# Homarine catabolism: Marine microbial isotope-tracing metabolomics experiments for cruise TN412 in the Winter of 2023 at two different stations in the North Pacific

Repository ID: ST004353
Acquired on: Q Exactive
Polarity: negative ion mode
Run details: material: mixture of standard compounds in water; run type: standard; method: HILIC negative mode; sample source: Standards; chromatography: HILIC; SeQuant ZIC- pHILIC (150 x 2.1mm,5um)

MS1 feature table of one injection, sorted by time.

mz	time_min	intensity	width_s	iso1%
154.062	0.08	4.6e5	4	-
87.008	0.08	4.4e5	4	-
88.003	0.08	3.2e5	4	-
112.985	0.08	3.1e5	4	-
124.015	0.08	2.7e5	4	-
158.035	0.08	2.4e5	7	-
99.008	0.08	1.8e5	4	-
112.998	0.08	1.4e5	5	-
63.991	0.08	1.0e5	6	-
68.997	0.08	6.2e4	6	-
121.029	0.09	1.9e5	3	-
101.023	0.13	3.4e5	7	-
115.003	0.13	2.4e5	8	-
109.941	0.13	1.8e5	6	-
146.965	0.13	1.3e5	6	-
212.132	0.13	5.1e4	11	-
172.062	0.14	4.7e5	18	-
97.040	0.14	4.4e5	7	-
190.073	0.14	3.0e5	10	-
200.094	0.14	2.4e5	16	-
160.062	0.14	2.3e5	14	-
117.018	0.14	2.2e5	9	-
210.078	0.14	2.0e5	6	-
203.093	0.14	1.9e5	9	-
133.059	0.14	1.8e5	19	-
196.062	0.14	1.4e5	10	-
115.029	0.14	1.4e5	10	-
241.084	0.14	9.7e4	11	-
284.868	0.14	8.2e4	11	-
179.093	0.14	7.9e4	8	-
231.100	0.14	6.1e4	8	-
226.110	0.14	5.4e4	19	-
144.056	0.16	4.8e5	25	-
177.078	0.16	4.3e5	19	-
173.083	0.16	4.1e5	18	-
108.056	0.16	4.1e5	29	-
93.008	0.16	4.0e5	6	-
67.029	0.16	3.7e5	14	-
134.071	0.16	3.6e5	31	-
121.040	0.16	3.5e5	15	-
185.083	0.16	2.5e5	12	-
119.024	0.16	2.1e5	12	-
84.044	0.16	2.0e5	14	-
96.987	0.16	2.0e5	29	-
174.078	0.16	2.0e5	20	-
107.037	0.16	1.9e5	28	-
164.082	0.16	1.7e5	20	-
158.046	0.16	1.7e5	13	-
148.062	0.16	1.6e5	27	-
94.029	0.16	1.6e5	17	-
117.045	0.16	1.6e5	12	-
146.046	0.16	1.3e5	9	-
155.035	0.16	1.1e5	5	-
295.907	0.16	1.0e5	23	-
110.071	0.16	9.8e4	11	-
229.084	0.16	9.1e4	15	-
255.100	0.16	8.5e4	17	-
100.003	0.16	7.5e4	5	-
215.105	0.16	7.1e4	8	-
134.046	0.16	5.0e4	7	-
183.067	0.17	1.5e5	7	-
132.019	0.17	7.0e4	28	-
252.100	0.17	6.2e4	4	-
103.029	0.17	5.7e4	7	-
126.030	0.17	5.3e4	9	-
506.833	0.19	3.4e5	24	-
191.093	0.19	1.9e5	19	-
312.915	0.19	1.7e5	16	-
272.922	0.19	1.5e5	18	-
61.998	0.19	9.0e4	14	-
214.109	0.19	7.4e4	5	-
61.027	0.19	6.9e4	11	-
367.882	0.21	4.4e5	26	-
144.975	0.21	3.2e5	27	-
206.950	0.21	3.0e5	18	-
91.021	0.21	1.9e5	95	-
401.871	0.21	1.2e5	11	-
170.072	0.21	6.6e4	6	-
268.925	0.22	3.3e5	27	-
184.967	0.22	2.6e5	24	-
202.952	0.22	5.4e4	11	-
140.977	0.24	3.2e5	21	-
61.002	0.24	1.1e5	11	-
314.900	0.24	9.2e4	10	-
484.851	0.24	5.7e4	17	-
190.943	0.24	5.7e4	18	-
108.032	0.24	5.5e4	18	-
612.797	0.25	2.9e5	32	-
546.825	0.25	1.8e5	29	-
176.093	0.25	8.7e4	14	-
296.908	0.25	5.8e4	21	-
161.083	0.27	2.8e5	24	-
94.040	0.27	1.4e5	9	-
559.815	0.27	1.2e5	25	-
151.039	0.27	7.7e4	17	-
112.051	0.27	7.4e4	26	-
141.066	0.27	5.1e4	7	-
215.069	0.29	5.6e4	7	-
145.983	0.30	3.0e5	26	-
402.873	0.30	4.7e4	8	-
61.017	0.32	3.7e5	5	-
117.091	0.32	8.6e4	35	-
312.011	0.34	8.8e4	34	-
252.100	0.34	8.1e4	10	-
158.054	0.34	6.4e4	25	-
135.038	0.34	6.2e4	9	-
160.070	0.34	5.0e4	10	-
123.030	0.34	4.9e4	8	-
61.017	0.35	2.4e5	5	-
230.936	0.35	7.3e4	32	-
652.790	0.35	5.0e4	8	-
665.780	0.38	1.1e5	30	-
348.388	0.38	6.8e4	15	-
135.970	0.38	5.4e4	6	-
453.851	0.38	4.9e4	8	-
632.793	0.40	8.2e4	27	-
738.759	0.40	6.3e4	25	-
61.017	0.43	4.7e5	8	-
211.912	0.43	5.3e4	16	-
105.982	0.43	4.8e4	8	-
198.078	0.44	4.4e5	10	-
89.013	0.44	4.3e5	15	-
119.060	0.44	3.8e5	22	-
184.062	0.44	2.4e5	17	-
225.089	0.44	2.1e5	22	-
147.030	0.44	2.0e5	6	-
176.082	0.44	1.8e5	4	-
95.060	0.44	1.6e5	17	-
169.051	0.44	1.5e5	10	-
224.094	0.44	1.0e5	22	-
180.077	0.44	9.3e4	25	-
119.043	0.44	9.1e4	14	-
264.101	0.44	6.8e4	12	-
197.083	0.44	6.6e4	18	-
148.070	0.44	6.4e4	17	-
160.087	0.44	5.6e4	21	-
212.236	0.44	5.5e4	18	-
97.003	0.44	5.4e4	15	-
182.047	0.44	5.3e4	13	-
473.283	0.44	4.8e4	5	-
718.762	0.46	1.7e5	22	-
824.726	0.46	1.2e5	24	-
61.998	0.46	9.4e4	38	-
61.027	0.46	7.5e4	26	-
61.003	0.46	7.2e4	10	-
199.170	0.46	5.0e4	13	-
685.776	0.48	7.7e4	32	-
140.977	0.49	2.4e5	14	-
214.082	0.49	1.4e5	12	-
61.036	0.49	8.5e4	68	-
232.084	0.49	5.1e4	9	-
401.370	0.49	5.1e4	18	-
213.074	0.51	1.2e5	9	-
242.105	0.51	7.1e4	40	-
176.046	0.51	5.4e4	11	-
176.094	0.52	7.1e4	10	-
215.094	0.52	6.5e4	9	-
66.017	0.52	6.1e4	13	-
215.010	0.52	5.9e4	12	-
149.054	0.52	5.7e4	23	-
123.030	0.52	5.2e4	10	-
117.020	0.54	1.0e5	31	-
139.062	0.54	7.7e4	37	-
108.032	0.54	7.4e4	7	-
199.062	0.54	7.1e4	19	-
151.070	0.54	7.0e4	60	-
132.039	0.54	6.7e4	38	-
64.018	0.54	6.4e4	12	-
111.038	0.54	5.5e4	7	-
175.098	0.54	5.2e4	10	-
126.030	0.54	5.2e4	8	-
252.101	0.55	5.9e4	5	-
99.044	0.55	5.6e4	13	-
377.983	0.55	5.2e4	26	-
85.003	0.55	5.2e4	7	-
124.001	0.58	5.2e4	9	-
73.016	0.65	4.8e4	4	-
92.026	0.66	5.9e4	8	-
119.060	0.69	2.1e5	9	-
224.094	0.69	7.3e4	12	-
187.098	0.69	5.3e4	7	-
252.100	0.69	5.1e4	6	-
239.140	0.71	6.0e4	7	-
170.072	0.72	4.8e4	7	-
135.970	0.74	6.9e4	46	-
121.028	0.75	8.3e4	11	-
66.017	0.75	6.6e4	14	-
226.073	0.75	6.5e4	14	-
78.918	0.75	6.4e4	23	-
685.775	0.75	6.2e4	17	-
73.016	0.75	6.2e4	14	-
164.057	0.75	5.9e4	18	-
194.906	0.79	5.1e4	44	-
80.024	0.80	7.0e4	27	-
64.018	0.80	6.2e4	18	-
137.054	0.80	6.1e4	24	-
128.034	0.80	5.6e4	35	-
192.089	0.80	5.6e4	30	-
97.003	0.80	4.8e4	17	-
110.036	0.82	1.3e5	7	-
